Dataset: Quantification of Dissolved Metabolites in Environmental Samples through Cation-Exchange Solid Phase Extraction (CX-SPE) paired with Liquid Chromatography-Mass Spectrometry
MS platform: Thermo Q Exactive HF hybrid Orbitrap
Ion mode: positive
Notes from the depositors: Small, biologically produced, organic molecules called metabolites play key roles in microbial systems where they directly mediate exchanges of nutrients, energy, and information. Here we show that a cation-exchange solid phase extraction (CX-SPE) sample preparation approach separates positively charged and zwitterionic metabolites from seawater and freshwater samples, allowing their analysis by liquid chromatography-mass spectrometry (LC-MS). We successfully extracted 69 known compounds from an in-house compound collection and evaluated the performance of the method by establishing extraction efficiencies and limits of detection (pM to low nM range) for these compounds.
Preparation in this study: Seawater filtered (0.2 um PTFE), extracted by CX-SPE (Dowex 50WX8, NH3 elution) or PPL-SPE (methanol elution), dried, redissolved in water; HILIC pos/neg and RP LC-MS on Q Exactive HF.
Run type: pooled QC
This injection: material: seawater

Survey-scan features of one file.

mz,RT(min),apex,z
427.557,9.34,5.0e4,-
327.159,9.34,2.8e4,-
76.104,9.34,2.0e4,-
204.087,9.34,2.0e4,-
77.110,9.35,8.6e4,-
368.601,9.35,6.5e4,-
121.102,9.35,5.6e4,-
149.027,9.35,5.4e4,-
621.038,9.35,5.3e4,-
134.081,9.35,4.2e4,-
456.537,9.35,4.0e4,-
273.148,9.35,3.8e4,-
411.947,9.35,3.3e4,-
457.536,9.35,2.6e4,-
138.907,9.35,2.6e4,-
170.118,9.35,2.4e4,-
210.113,9.35,2.3e4,-
128.071,9.35,1.7e4,-
94.053,9.35,1.5e4,-
188.035,9.37,6.3e4,-
619.041,9.37,3.9e4,-
527.864,9.37,2.6e4,-
334.203,9.37,2.6e4,-
118.111,9.37,2.6e4,-
152.071,9.37,2.4e4,-
523.870,9.37,1.9e4,-
152.046,9.38,4.1e4,-
532.103,9.38,3.3e4,-
465.912,9.38,3.2e4,-
269.035,9.38,2.6e4,-
135.044,9.38,2.5e4,-
715.063,9.38,2.3e4,-
226.108,9.38,2.2e4,-
718.023,9.38,1.9e4,-
149.060,9.38,1.6e4,-
515.494,9.38,1.5e4,-
310.007,9.38,1.5e4,-
407.953,9.40,8.3e4,-
191.054,9.40,3.8e4,-
315.158,9.40,3.3e4,-
96.922,9.40,3.1e4,-
525.867,9.40,2.9e4,-
457.112,9.40,2.9e4,-
243.150,9.40,2.1e4,-
89.035,9.40,1.7e4,-
193.159,9.40,1.4e4,-
229.072,9.40,1.4e4,-
242.223,9.41,2.8e4,-
369.102,9.41,2.8e4,-
397.580,9.43,5.7e4,-
118.117,9.43,5.5e4,-
401.248,9.43,2.1e4,-
224.092,9.43,1.8e4,-
318.300,9.43,1.7e4,-
484.517,9.43,1.7e4,-
121.076,9.43,1.5e4,-
561.083,9.45,8.3e4,-
678.997,9.45,4.3e4,-
474.646,9.45,2.8e4,-
554.734,9.45,2.3e4,-
198.149,9.45,2.3e4,-
469.906,9.45,2.2e4,-
368.042,9.45,1.9e4,-
504.624,9.45,1.8e4,-
243.134,9.45,1.5e4,-
202.108,9.46,2.7e4,-
590.063,9.46,2.4e4,-
285.181,9.46,1.9e4,-
281.150,9.48,1.6e4,-
134.118,9.48,1.5e4,-
218.211,9.48,1.5e4,-
322.055,9.49,2.5e4,-
148.112,9.49,1.8e4,-
111.081,9.49,1.6e4,-
105.045,9.51,9.3e4,-
579.688,9.51,2.1e4,-
67.030,9.51,1.7e4,-
217.089,9.51,1.6e4,-
150.113,9.51,1.6e4,-
153.102,9.51,1.5e4,-
212.258,9.51,1.5e4,-
122.081,9.51,1.4e4,-
261.121,9.52,1.9e4,-
101.108,9.52,1.5e4,-
198.185,9.52,1.5e4,-
141.102,9.52,1.4e4,-
340.620,9.54,2.1e4,-
416.215,9.54,1.9e4,-
212.165,9.54,1.8e4,-
113.060,9.54,1.6e4,-
371.229,9.54,1.4e4,-
355.935,9.56,2.5e4,-
550.710,9.56,2.5e4,-
291.069,9.56,1.5e4,-
137.071,9.56,1.4e4,-
503.625,9.57,1.3e4,-
140.057,9.59,2.0e4,-
506.040,9.59,1.8e4,-
97.085,9.59,1.7e4,-
191.018,9.59,1.4e4,-
104.107,9.60,7.4e4,-
157.170,9.60,2.8e4,-
186.222,9.60,1.6e4,-
86.097,9.62,8.6e4,-
350.612,9.62,2.3e4,-
227.175,9.62,1.9e4,-
515.988,9.62,1.8e4,-
174.112,9.62,1.5e4,-
139.098,9.62,1.4e4,-
421.173,9.64,2.2e4,-
158.118,9.64,1.7e4,-
166.975,9.65,8.4e4,-
353.207,9.65,2.5e4,-
237.076,9.65,2.4e4,-
126.086,9.65,1.5e4,-
166.086,9.67,2.2e4,-
358.162,9.67,1.9e4,-
361.603,9.67,1.7e4,-
389.601,9.67,1.6e4,-
448.194,9.68,2.6e4,-
466.991,9.68,2.6e4,-
235.913,9.68,1.4e4,-
220.133,9.68,1.4e4,-
461.140,9.70,7.3e4,-
102.128,9.70,5.9e4,-
406.204,9.70,3.6e4,-
397.398,9.70,2.3e4,-
525.106,9.70,2.3e4,-
227.612,9.70,1.8e4,-
251.223,9.70,1.7e4,-
554.734,9.70,1.7e4,-
226.211,9.70,1.5e4,-
438.180,9.70,1.4e4,-
103.956,9.71,2.4e4,-
275.278,9.71,2.2e4,-
401.248,9.71,1.8e4,-
149.060,9.71,1.4e4,-
458.025,9.75,4.0e4,-
133.063,9.75,3.0e4,-
165.066,9.75,1.7e4,-
108.081,9.75,1.4e4,-
244.080,9.76,2.8e4,-
143.527,9.76,2.4e4,-
189.020,9.76,2.2e4,-
362.023,9.76,2.1e4,-
142.639,9.76,2.0e4,-
451.115,9.78,8.1e4,-
596.217,9.78,3.6e4,-
68.050,9.78,2.9e4,-
456.027,9.79,1.0e5,-
539.227,9.79,1.0e5,-
256.059,9.79,8.8e4,-
532.721,9.79,4.3e4,-
521.217,9.79,4.1e4,-
449.338,9.79,4.0e4,-
352.047,9.79,3.9e4,-
266.173,9.79,2.9e4,-
319.055,9.79,2.6e4,-
180.102,9.79,2.5e4,-
120.056,9.81,1.0e5,-
289.177,9.81,1.0e5,-
194.129,9.81,1.0e5,-
161.092,9.81,9.9e4,-
282.031,9.81,9.7e4,-
316.189,9.81,9.4e4,-
175.108,9.84,2.1e4,-
101.035,9.85,2.6e4,-
386.132,9.85,2.5e4,-
161.038,9.85,2.0e4,-
425.178,9.87,4.6e4,-
232.062,9.87,3.6e4,-
505.221,9.87,2.2e4,-
97.051,9.87,1.8e4,-
251.223,9.87,1.7e4,-
91.042,9.90,1.5e4,-
131.126,9.92,2.8e4,-
561.082,9.92,2.4e4,-
93.034,9.92,2.1e4,-
289.176,9.92,1.7e4,-
226.108,9.92,1.6e4,-
237.076,9.93,2.5e4,-
180.160,9.93,2.3e4,-
448.164,9.93,2.1e4,-
216.067,9.93,1.9e4,-
550.709,9.93,1.7e4,-
136.076,9.93,1.7e4,-
164.921,9.93,1.4e4,-
353.936,9.95,5.4e4,-
275.278,9.95,2.2e4,-
184.170,9.95,2.1e4,-
385.197,9.95,1.7e4,-
456.156,9.95,1.4e4,-
211.296,9.96,2.4e4,-
340.619,9.96,1.9e4,-
216.095,9.96,1.9e4,-
615.262,9.96,1.8e4,-
249.124,9.96,1.7e4,-
64.017,9.98,1.0e5,-
214.127,9.98,2.4e4,-
121.029,9.98,2.2e4,-
